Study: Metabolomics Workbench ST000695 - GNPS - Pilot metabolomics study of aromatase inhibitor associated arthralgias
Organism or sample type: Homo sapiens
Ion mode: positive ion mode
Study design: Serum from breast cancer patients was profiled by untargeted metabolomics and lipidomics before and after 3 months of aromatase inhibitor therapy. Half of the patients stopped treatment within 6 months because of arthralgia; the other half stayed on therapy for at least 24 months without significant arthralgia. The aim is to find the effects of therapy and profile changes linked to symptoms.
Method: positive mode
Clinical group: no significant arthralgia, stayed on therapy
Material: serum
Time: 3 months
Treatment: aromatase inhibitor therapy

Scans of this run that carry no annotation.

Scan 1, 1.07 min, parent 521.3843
faint (<10%): 59.0672, 101.0940, 103.0750, 147.1118, 175.1350, 203.1623, 218.0994, 354.1864
moderate (10-40%): 89.0611, 159.1382, 217.0998, 448.1707, 512.8702
intense (>40%): 504.2416, 521.3814

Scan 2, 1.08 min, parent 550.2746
faint (<10%): 59.0520, 89.0651, 105.0727, 119.0469, 147.0990, 252.2232, 385.1579, 399.1814, 477.1941, 494.2169, 515.3873
moderate (10-40%): 265.1201, 477.1795, 494.1989, 505.2238, 533.2399, 541.8915
intense (>40%): 550.2748

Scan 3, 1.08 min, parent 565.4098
faint (<10%): 59.0617, 87.0832, 89.0595, 115.1149, 133.0855, 147.0995, 177.1068, 191.1313, 505.3004, 531.1529, 548.2602, 556.8848
moderate (10-40%): 195.0369, 371.0527, 505.3182, 506.2318, 556.9075
intense (>40%): 565.4100

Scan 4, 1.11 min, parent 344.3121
faint (<10%): 77.0392, 98.9867, 99.0916, 142.0752, 152.0608, 153.0664, 157.1046, 175.0155, 215.0226, 228.0968, 229.1050, 250.9986, 326.2422, 327.1909, 327.2253
moderate (10-40%): 233.0393, 327.0059
intense (>40%): 327.0761

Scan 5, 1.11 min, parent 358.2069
faint (<10%): 58.0801, 59.0642, 59.0744, 91.0559, 119.0848, 129.0679, 149.0190, 173.1311, 196.9177, 229.0431, 265.0703, 285.1101, 313.1297, 313.1484
moderate (10-40%): 58.0691, 247.0632, 256.9643
intense (>40%): 341.0956

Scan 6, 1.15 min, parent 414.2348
faint (<10%): 95.0491, 101.0228, 107.0853, 111.0439, 133.0638, 145.1006, 149.0962, 157.1002, 171.1142, 173.0945, 199.1129, 217.1201, 414.2290
moderate (10-40%): 119.0850, 135.0796, 207.0997
intense (>40%): 263.1263, 397.1997

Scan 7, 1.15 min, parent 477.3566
faint (<10%): 59.0617, 133.0857, 145.1149, 165.0874, 173.1551, 191.1312, 195.0367, 219.1810, 262.2171, 336.2711
moderate (10-40%): 441.3249, 459.3377, 468.8286, 468.8484
intense (>40%): 477.3561

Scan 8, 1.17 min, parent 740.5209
faint (<10%): 59.0541, 103.0749, 147.0981, 159.1358, 177.1071, 397.1968, 421.3018
intense (>40%): 740.5220

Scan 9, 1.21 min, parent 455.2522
faint (<10%): 133.0845, 395.0938, 438.3329, 446.8303
intense (>40%): 59.0627, 455.2519

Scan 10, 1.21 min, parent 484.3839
faint (<10%): 71.0887, 161.1378, 177.1178, 389.3490, 397.1930, 449.3353, 449.3739, 467.3237
moderate (10-40%): 263.1351, 319.2213, 327.1917, 403.3556, 413.3349, 421.3675, 431.3453, 449.3609
intense (>40%): 467.3589, 484.3860

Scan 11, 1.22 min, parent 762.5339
faint (<10%): 133.0853, 159.1420, 177.1142
moderate (10-40%): 568.3239, 745.5136
intense (>40%): 762.5258

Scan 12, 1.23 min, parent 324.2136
faint (<10%): 57.0730, 101.0580, 121.0296, 173.1162, 205.0989, 265.1286
moderate (10-40%): 115.0735, 201.0434, 205.0852, 279.0889, 279.1553
intense (>40%): 149.0207, 324.2133

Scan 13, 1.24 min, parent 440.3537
faint (<10%): 85.1044, 87.0466, 89.0621, 115.0750, 177.1155, 229.2150, 273.1436, 273.1650, 289.1438, 386.3165, 387.2845, 387.3233, 405.3406, 423.2766
moderate (10-40%): 133.0847, 283.1769
intense (>40%): 423.3318, 440.3546

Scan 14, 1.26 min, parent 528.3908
faint (<10%): 89.0585, 103.0779, 225.1821, 415.3725, 519.8833
moderate (10-40%): 279.2375, 387.2733, 411.3625, 457.3556, 475.3882, 493.3755, 493.3966, 511.1746, 511.3448, 511.3725
intense (>40%): 475.3722, 511.3990, 528.3901

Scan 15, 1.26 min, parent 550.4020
faint (<10%): 91.0616, 103.0519, 103.0755, 119.0511, 147.0988, 173.1559, 217.1720, 265.1045, 265.1161, 292.7189, 497.3570
moderate (10-40%): 119.0849, 399.1778, 477.2151, 541.8881, 541.9100
intense (>40%): 533.2519, 550.4096

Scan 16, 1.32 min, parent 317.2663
faint (<10%): 83.0911, 118.9181, 246.2241
moderate (10-40%): 83.0841, 98.9787, 136.9286, 214.9593, 263.2452
intense (>40%): 256.2646, 256.9637, 264.2399, 282.2667, 300.2610

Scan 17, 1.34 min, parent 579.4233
faint (<10%): 59.0498, 59.0615, 185.0765, 217.1824, 249.1727, 266.1125, 396.1050, 451.1786, 452.1642, 503.3390, 534.2453, 562.2685, 562.2897
moderate (10-40%): 184.0732, 520.3430, 570.9139, 579.4219
intense (>40%): 521.3416

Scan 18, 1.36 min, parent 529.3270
faint (<10%): 59.0639, 159.1373, 195.0311, 388.2894, 494.3857, 520.3784
moderate (10-40%): 469.1632
intense (>40%): 529.3298

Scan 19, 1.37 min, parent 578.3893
faint (<10%): 104.1085, 395.1014, 451.1615, 502.3225, 533.2523, 561.2726
moderate (10-40%): 184.0720, 578.3909
intense (>40%): 520.3369

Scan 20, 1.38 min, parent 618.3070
faint (<10%): 104.1066, 162.9458, 319.1903, 424.3386, 439.1792, 443.1840, 455.1850, 473.1967, 499.2185
moderate (10-40%): 502.2623, 558.2811
intense (>40%): 618.3044

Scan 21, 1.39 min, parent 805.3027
faint (<10%): 419.0885, 419.1133, 433.1186, 434.1151, 434.1295, 453.1279, 509.2350, 542.3251, 598.1492, 599.1282, 599.1627, 770.5220
moderate (10-40%): 435.1145
intense (>40%): 805.3052

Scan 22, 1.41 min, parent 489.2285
faint (<10%): 119.0842, 134.0723, 135.0844, 237.0828, 250.1146, 416.2180, 471.2673
moderate (10-40%): 59.0625, 133.0659, 231.1017, 249.1086, 415.2137, 472.2790
intense (>40%): 489.2228

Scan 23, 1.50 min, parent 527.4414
faint (<10%): 89.0603
moderate (10-40%): 328.2123, 474.3622, 509.3120
intense (>40%): 59.0626

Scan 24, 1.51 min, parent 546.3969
faint (<10%): 89.0608, 104.1072, 125.0003, 133.0874, 165.0889, 185.0766, 247.2058, 291.2293, 317.1826, 335.2570, 403.2290, 403.2484, 426.1519, 528.3355, 528.3583, 529.2565
moderate (10-40%): 529.3715
intense (>40%): 184.0730

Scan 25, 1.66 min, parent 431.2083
faint (<10%): 95.0214, 95.0307, 116.9719, 134.9798, 140.9847, 147.1213, 161.0766, 161.0954, 225.0431, 225.0627
moderate (10-40%): 195.0350, 237.0867
intense (>40%): 431.2118

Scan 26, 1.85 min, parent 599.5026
faint (<10%): 184.0732, 195.0360, 319.1834, 372.2379, 375.1750, 405.3176, 539.1353, 539.3774, 541.1397, 563.4830, 581.4946, 582.1666, 582.1787, 582.2128, 582.4342
moderate (10-40%): 59.0634, 237.0834
intense (>40%): 599.4974

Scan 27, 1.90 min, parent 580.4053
faint (<10%): 104.1077, 497.0881, 504.3428
moderate (10-40%): 184.0728, 580.4042
intense (>40%): 522.3536

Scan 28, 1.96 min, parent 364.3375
faint (<10%): 197.1218, 252.0449
moderate (10-40%): 151.1052, 304.2188
intense (>40%): 364.3405

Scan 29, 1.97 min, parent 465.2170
faint (<10%): 131.0849, 167.0616, 195.1184, 209.1388, 222.1378, 223.1483, 225.0676, 281.1077, 299.1210, 313.1311, 448.3623
moderate (10-40%): 119.0866, 197.0746, 220.1250, 237.1620, 465.2172
intense (>40%): 235.1475, 331.1458

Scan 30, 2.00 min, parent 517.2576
faint (<10%): 119.0991, 199.7949, 459.3134
moderate (10-40%): 119.0865, 237.1532, 239.1537
intense (>40%): 517.2500

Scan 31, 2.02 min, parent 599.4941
faint (<10%): 59.0610, 59.0675, 104.1035, 177.1138, 179.1072, 184.0715, 219.1759, 337.2070, 371.2186, 372.2326, 435.1652, 470.2375, 526.2840, 526.3068, 554.4327, 582.4534
intense (>40%): 319.1948, 599.4882

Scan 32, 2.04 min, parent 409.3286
faint (<10%): 59.0631, 71.0882, 234.0953
intense (>40%): 409.3283

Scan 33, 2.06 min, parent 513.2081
faint (<10%): 86.0947, 87.1003, 105.1132, 124.9996, 187.0804, 195.0325, 319.1875, 330.3049, 432.3860, 478.3846
moderate (10-40%): 104.1091, 184.0724, 185.0758, 186.0762, 495.3472, 496.3889
intense (>40%): 457.1494, 513.2153

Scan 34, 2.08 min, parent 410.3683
faint (<10%): 57.0749, 71.0945, 87.0441, 97.0678, 101.0631, 167.0296, 261.1574, 279.1618, 279.2160, 374.3033, 375.2459, 393.3009, 393.3149
moderate (10-40%): 59.0631, 115.0741, 393.2303, 393.2617
intense (>40%): 149.0231

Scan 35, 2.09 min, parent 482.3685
faint (<10%): 104.1072, 195.1222, 221.1366, 239.1479
moderate (10-40%): 89.0611, 133.0862, 177.1121, 465.3767
intense (>40%): 283.1751

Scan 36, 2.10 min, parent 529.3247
faint (<10%): 59.0627, 89.0624, 104.1080, 133.0824, 135.0892, 195.0370, 242.1561, 328.2038, 330.2150, 335.2117, 469.2751, 473.1291, 492.3418, 512.1940, 512.4048, 512.4351
moderate (10-40%): 329.2047
intense (>40%): 529.3292

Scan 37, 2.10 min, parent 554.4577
faint (<10%): 184.0717, 223.0577, 281.0573, 355.0671, 371.0985, 451.2202, 453.1143, 457.1301, 501.3854, 509.3886, 513.1937, 519.4042, 537.4072
moderate (10-40%): 327.2023, 496.3369, 509.1840, 537.4206
intense (>40%): 554.4597

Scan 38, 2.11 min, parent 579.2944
faint (<10%): 119.0847, 119.0955, 120.0883, 163.0544, 195.0311, 195.1183, 265.1284, 324.3249, 385.2232, 465.1827, 533.2792, 534.3077, 561.4878, 561.5129, 577.4395
moderate (10-40%): 59.0609, 534.2888
intense (>40%): 579.2870

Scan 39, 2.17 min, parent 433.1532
faint (<10%): 57.0721, 147.0194, 147.1163, 159.0800, 205.0414, 215.1427, 241.0603, 243.1733, 244.9964, 271.2050, 318.1935, 416.2152
moderate (10-40%): 223.0513, 279.1131, 321.0277, 335.1763
intense (>40%): 377.0910, 433.1535

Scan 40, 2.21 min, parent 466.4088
faint (<10%): 89.0605, 133.0864, 189.1739, 346.2155, 357.2839, 371.3313, 389.3410, 395.3400, 403.3502, 421.3337, 421.3616, 449.2461, 449.3458, 449.3649
moderate (10-40%): 239.1480, 413.3388, 431.3522
intense (>40%): 466.4069

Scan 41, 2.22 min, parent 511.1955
faint (<10%): 86.0996, 104.1074, 105.1115, 166.0576, 185.0753, 295.1864, 295.2058, 327.2872, 473.1496, 492.3571, 493.3482, 509.6017
moderate (10-40%): 184.0708
intense (>40%): 455.1323, 511.1952

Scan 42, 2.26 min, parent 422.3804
faint (<10%): 89.0603, 113.1301, 133.0835, 149.0224, 195.0394, 239.1529, 321.1690, 362.1903, 377.3013, 381.2000
moderate (10-40%): 195.1205, 377.3242
intense (>40%): 422.3827

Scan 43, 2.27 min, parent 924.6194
faint (<10%): 133.0866, 411.0491, 411.1740, 531.2730, 548.2986, 847.6049, 864.5911, 924.6064
moderate (10-40%): 195.1218
intense (>40%): 377.3239, 394.3517

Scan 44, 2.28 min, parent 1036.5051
faint (<10%): 119.0857, 263.1266, 307.1161, 397.2004, 411.1773, 433.1554, 506.3566, 547.2633
moderate (10-40%): 1036.5073
intense (>40%): 531.2718, 548.2973

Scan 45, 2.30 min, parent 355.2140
faint (<10%): 331.2202
moderate (10-40%): 313.2036, 355.2187
intense (>40%): 295.1953

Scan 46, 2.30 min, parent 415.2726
faint (<10%): 119.0849, 331.2185, 373.2213
moderate (10-40%): 313.2045, 355.2188
intense (>40%): 295.1948

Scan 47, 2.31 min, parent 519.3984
faint (<10%): 146.9891, 155.1035, 263.2600, 295.1950, 301.2163, 303.2349, 305.2875, 313.2047, 321.2367, 355.2214, 459.2039, 460.2475, 501.3860, 501.4081
moderate (10-40%): 239.1623
intense (>40%): 519.4000

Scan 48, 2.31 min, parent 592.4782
faint (<10%): 551.1582, 573.6271
moderate (10-40%): 59.0620, 279.2317, 312.2194, 313.2023, 339.2514, 340.2504, 398.3323, 461.3704, 495.0673, 521.4371, 534.3491, 539.4464
intense (>40%): 295.1918, 551.4291, 557.4504, 575.4583

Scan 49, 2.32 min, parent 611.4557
faint (<10%): 278.2226, 279.2322, 280.2371, 296.2297, 314.2411, 315.2522, 540.4684, 558.4603, 569.4367, 569.4565, 576.5018
moderate (10-40%): 313.2056, 355.2117, 576.4692, 594.4789, 611.4539
intense (>40%): 295.1928, 551.4319

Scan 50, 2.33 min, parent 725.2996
faint (<10%): 116.9655, 134.9826
intense (>40%): 195.0349, 725.2977

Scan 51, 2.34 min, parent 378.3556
faint (<10%): 57.0731, 81.9538, 89.0627, 122.9798, 151.0959, 250.1818, 279.0923, 318.1855, 318.1935, 333.2810, 361.1721
intense (>40%): 378.3602

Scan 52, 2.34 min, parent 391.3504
faint (<10%): 57.0717, 117.9676, 123.1179, 167.0344, 177.0898, 195.0318, 196.0373, 279.1512, 286.2191, 295.1916, 328.2712, 356.1953, 373.0591
moderate (10-40%): 149.0218
intense (>40%): 59.0636, 391.3513

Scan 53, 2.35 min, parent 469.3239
faint (<10%): 199.1715, 264.2353, 434.3733
moderate (10-40%): 406.3663, 416.3622
intense (>40%): 469.3270

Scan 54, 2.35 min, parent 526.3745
faint (<10%): 86.0953, 89.0614, 124.9977, 133.0885, 177.1071, 223.0518, 243.1620, 327.1985, 453.1342, 466.3153, 473.3820, 508.3701, 509.4070
moderate (10-40%): 184.0734, 185.0744, 186.0757, 509.1832
intense (>40%): 526.3760

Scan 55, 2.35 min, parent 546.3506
faint (<10%): 86.1006, 104.1076, 146.9817, 184.0740, 195.0348, 285.2734, 417.1522, 488.3762, 529.2504, 544.6172
moderate (10-40%): 341.3021, 487.2780
intense (>40%): 546.3490

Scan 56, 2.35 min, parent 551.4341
faint (<10%): 120.0882, 133.0647, 236.1579, 238.1672, 294.9976, 400.2056, 414.2019, 491.2132, 491.2395, 491.3030, 510.1975
moderate (10-40%): 119.0866, 237.1684, 310.1278, 313.2079
intense (>40%): 295.1956, 534.2861, 551.4266

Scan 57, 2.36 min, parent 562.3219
faint (<10%): 86.0989, 133.0680, 162.9592, 165.0271, 241.0637, 341.2992, 411.1829, 452.1644, 461.1805, 502.2780, 503.2858, 521.1355, 545.2480, 545.2958
moderate (10-40%): 217.0196, 503.2508
intense (>40%): 562.3229

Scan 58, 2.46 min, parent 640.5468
faint (<10%): 104.1087, 282.0012, 297.2457, 315.2504, 341.1770, 405.3775, 506.3611, 559.4699, 595.4812, 605.2824
moderate (10-40%): 279.2301, 525.3737, 543.3425, 543.8439, 577.4758, 580.2887, 623.2952
intense (>40%): 640.5477

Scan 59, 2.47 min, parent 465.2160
faint (<10%): 119.0857, 131.0886, 167.0628, 195.0388, 209.1318, 234.1418, 251.1417, 281.1154, 299.1190, 311.3304, 313.1345
moderate (10-40%): 223.1495, 225.0702, 237.1632, 465.2188
intense (>40%): 220.1235, 235.1502, 331.1454

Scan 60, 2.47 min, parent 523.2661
faint (<10%): 69.0732, 104.1065, 184.0749, 195.0358, 331.1494, 385.2899, 391.3318, 403.2349, 421.2217, 463.2263, 505.4229, 505.4427
moderate (10-40%): 59.0641, 403.2108
intense (>40%): 523.2680
